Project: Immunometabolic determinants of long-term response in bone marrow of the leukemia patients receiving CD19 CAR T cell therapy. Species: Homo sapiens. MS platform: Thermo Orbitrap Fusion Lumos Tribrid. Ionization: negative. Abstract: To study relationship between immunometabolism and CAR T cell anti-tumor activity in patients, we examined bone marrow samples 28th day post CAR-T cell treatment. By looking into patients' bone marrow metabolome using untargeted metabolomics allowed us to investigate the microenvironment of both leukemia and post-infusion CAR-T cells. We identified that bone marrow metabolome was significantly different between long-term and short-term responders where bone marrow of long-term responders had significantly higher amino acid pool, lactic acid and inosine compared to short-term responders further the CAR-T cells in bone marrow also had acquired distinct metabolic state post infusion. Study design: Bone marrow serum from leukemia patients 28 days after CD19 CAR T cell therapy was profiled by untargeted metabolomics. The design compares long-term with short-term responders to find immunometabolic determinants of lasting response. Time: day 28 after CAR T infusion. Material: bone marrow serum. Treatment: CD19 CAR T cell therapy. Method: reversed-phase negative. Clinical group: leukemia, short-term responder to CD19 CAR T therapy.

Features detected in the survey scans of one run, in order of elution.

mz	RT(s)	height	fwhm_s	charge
248.9189	298	7.5e5	92	-
205.8398	298	4.5e5	86	-
278.8742	298	4.3e5	90	-
207.8368	298	4.1e5	86	-
197.8082	298	4.0e5	55	-
315.8642	298	3.9e5	92	-
195.8112	298	3.8e5	69	-
199.8050	298	1.9e5	55	-
200.9332	299	7.3e5	134	-
199.9363	299	6.5e5	131	-
196.9573	299	2.0e5	92	-
125.8732	302	1.8e5	91	-
352.8748	303	2.9e5	91	-
168.9462	303	1.8e5	256	-
154.9466	304	3.6e5	132	-
196.9413	306	1.1e6	132	-
197.9403	306	9.9e5	258	-
114.9516	306	9.9e5	156	-
142.9466	306	5.4e5	133	-
328.8947	306	2.5e5	92	-
220.9240	306	2.0e5	92	-
383.8516	306	1.8e5	91	-
190.9047	308	2.4e5	92	-
266.9238	308	2.0e5	92	-
309.1096	318	3.0e5	3	1
301.0568	319	1.9e5	3	-
284.0888	321	2.1e5	3	-
160.8422	321	5.0e5	91	-
257.8193	321	4.1e5	89	-
170.8334	321	2.2e5	92	-
334.9116	322	3.0e5	92	-
338.0885	322	2.6e5	4	1
329.0881	323	1.9e5	3	-
343.0673	325	6.1e5	3	1
117.0557	326	3.2e5	4	-
224.9886	326	2.3e5	3	-
184.0617	327	6.5e5	3	1
224.0543	327	2.5e5	3	-
279.0987	328	4.4e5	3	-
194.0460	329	1.0e6	3	1
230.0130	331	1.8e5	3	-
225.0882	331	3.4e5	3	-
221.0039	331	2.3e5	4	-
341.0727	334	3.3e5	2	-
382.1005	334	6.1e5	2	1
310.1160	334	2.8e5	3	-
162.8392	336	4.5e5	91	-
219.8456	336	3.4e5	90	-
221.8426	336	2.2e5	90	-
269.1143	337	4.2e5	3	-
255.8223	337	3.8e5	88	-
157.0420	337	3.4e5	3	-
206.9969	337	2.2e5	3	-
329.1180	337	2.1e5	3	-
256.9552	338	3.2e5	131	-
258.0078	339	5.2e5	3	1
308.0779	339	2.3e5	3	1
189.0769	341	2.1e5	3	-
317.0793	341	8.6e5	2	1
186.0772	343	4.3e5	3	-
224.9885	343	7.6e5	3	-
185.0432	343	6.6e5	3	-
298.9890	343	2.8e5	3	-
261.9781	343	2.4e5	3	-
247.0137	343	2.2e5	3	-
303.0723	345	7.4e5	3	1
334.0063	345	4.0e5	3	-
145.0506	346	8.2e5	3	-
261.0410	346	7.8e5	3	1
481.6595	346	6.4e5	2	2
501.6325	346	4.6e5	3	2
231.0874	346	4.0e5	4	-
356.0248	346	3.9e5	3	-
407.0035	346	3.7e5	3	1
964.3260	346	2.4e5	3	1
317.0630	346	2.0e5	3	-
407.1726	346	1.1e6	2	1
673.1899	346	9.1e5	2	-
116.0505	346	6.4e5	3	-
333.0405	346	5.5e5	3	1
194.0458	346	5.2e5	2	-
331.0218	346	4.9e5	3	1
348.0050	346	4.8e5	3	-
583.0928	346	4.5e5	3	1
329.0263	346	4.4e5	3	1
355.0254	346	4.3e5	3	-
425.0086	346	4.3e5	3	1
349.0125	346	4.2e5	3	-
497.1420	346	3.8e5	2	1
339.0574	346	3.6e5	3	1
225.0645	346	3.6e5	3	-
142.0662	346	3.2e5	3	-
552.0950	346	3.1e5	3	-
491.1250	346	3.0e5	3	-
506.0889	346	2.9e5	2	-
489.1066	346	2.8e5	2	-
507.0962	346	2.6e5	2	-
514.1097	346	2.3e5	2	-
394.0104	346	2.3e5	3	-
513.1099	346	2.2e5	2	-
487.1126	346	1.9e5	3	-
152.1168	347	6.0e5	4	-
328.0675	347	2.0e5	2	-
176.0387	348	4.6e5	3	-
307.1037	349	2.2e5	2	-
343.0672	349	2.7e5	3	-
121.0445	350	3.2e5	64	-
324.0728	350	4.2e5	3	-
331.0609	351	5.4e5	2	-
161.0820	351	2.1e5	4	-
288.9835	353	1.8e5	3	-
249.0381	353	2.8e5	3	-
135.0452	353	2.3e5	3	-
343.1036	353	2.3e5	2	-
254.0647	354	3.0e5	3	-
294.0102	354	2.2e5	3	-
291.1088	354	2.4e5	3	-
201.0339	354	2.4e5	2	-
109.0295	355	2.4e5	5	-
259.1299	355	2.5e5	2	-
278.0703	355	2.0e5	2	-
370.0779	356	6.7e5	3	1
573.0365	356	2.0e5	3	-
157.0507	357	7.5e5	3	-
379.0646	357	3.0e5	3	1
299.1251	357	2.3e5	2	-
571.0394	357	2.2e5	3	-
465.1629	357	5.7e5	3	1
411.1274	357	3.4e5	2	-
156.0667	357	2.9e5	3	-
246.9919	358	7.0e5	3	1
121.0295	358	3.7e5	4	1
291.1087	359	5.8e5	2	-
222.0773	360	2.3e5	2	-
143.0714	360	3.9e5	3	-
187.0613	360	3.3e5	3	-
522.1847	360	2.3e5	2	-
209.0432	360	2.2e5	2	-
242.0130	361	5.3e5	3	1
259.1299	361	9.2e5	3	1
335.9302	362	1.9e5	3	-
166.1325	362	9.0e5	3	-
277.0863	362	5.5e5	3	-
232.0650	362	5.4e5	2	-
298.1411	362	2.7e5	2	-
319.1037	362	2.5e5	3	-
925.4516	363	3.8e5	2	1
635.4137	363	1.8e5	2	-
162.8392	364	4.8e5	31	-
160.8422	364	4.5e5	31	-
158.0823	364	4.1e5	4	1
190.0544	364	3.8e5	3	-
197.8081	364	3.1e5	30	-
195.8111	364	2.3e5	29	-
318.0204	364	2.2e5	3	-
230.9970	365	2.1e5	3	-
724.2440	365	2.7e5	3	1
338.0884	365	2.6e5	2	-
822.2918	365	2.5e5	2	1
255.8223	368	4.5e5	31	-
257.8192	368	4.4e5	31	-
274.0391	369	4.9e5	3	-
142.0663	369	3.2e5	2	-
326.0884	369	3.2e5	3	-
186.0561	369	2.5e5	2	-
293.1145	369	7.3e5	2	1
328.1517	370	3.4e5	3	-
219.8455	370	4.5e5	31	-
221.8425	370	2.8e5	31	-
229.8743	370	2.5e5	36	-
217.8656	370	2.4e5	31	-
170.8333	370	2.3e5	31	-
125.8732	370	1.8e5	31	-
215.8685	371	3.8e5	31	-
205.8397	371	3.5e5	30	-
207.8367	371	3.5e5	30	-
265.8509	371	1.9e5	33	-
188.0354	372	5.0e5	3	-
144.0455	372	4.0e5	3	-
310.0514	372	7.8e5	3	2
621.1103	372	7.0e5	3	1
261.0074	373	3.3e5	3	-
534.2574	374	3.0e5	3	-
1075.5183	377	8.5e5	2	1
537.2556	377	3.1e5	2	2
506.1491	378	1.0e6	2	1
206.9727	378	6.9e5	280	-
178.9779	378	4.5e5	280	-
620.7516	379	1.1e6	2	2
632.2438	379	8.4e5	2	-
308.0778	379	7.1e5	3	-
1226.5419	379	6.3e5	2	1
180.9735	379	6.1e5	281	-
619.7654	379	5.4e5	2	2
631.7445	379	4.8e5	2	-
639.2241	379	4.3e5	2	2
650.7293	379	4.1e5	2	2
643.7325	379	3.8e5	2	2
630.7576	379	3.3e5	2	-
121.0444	379	3.3e5	31	-
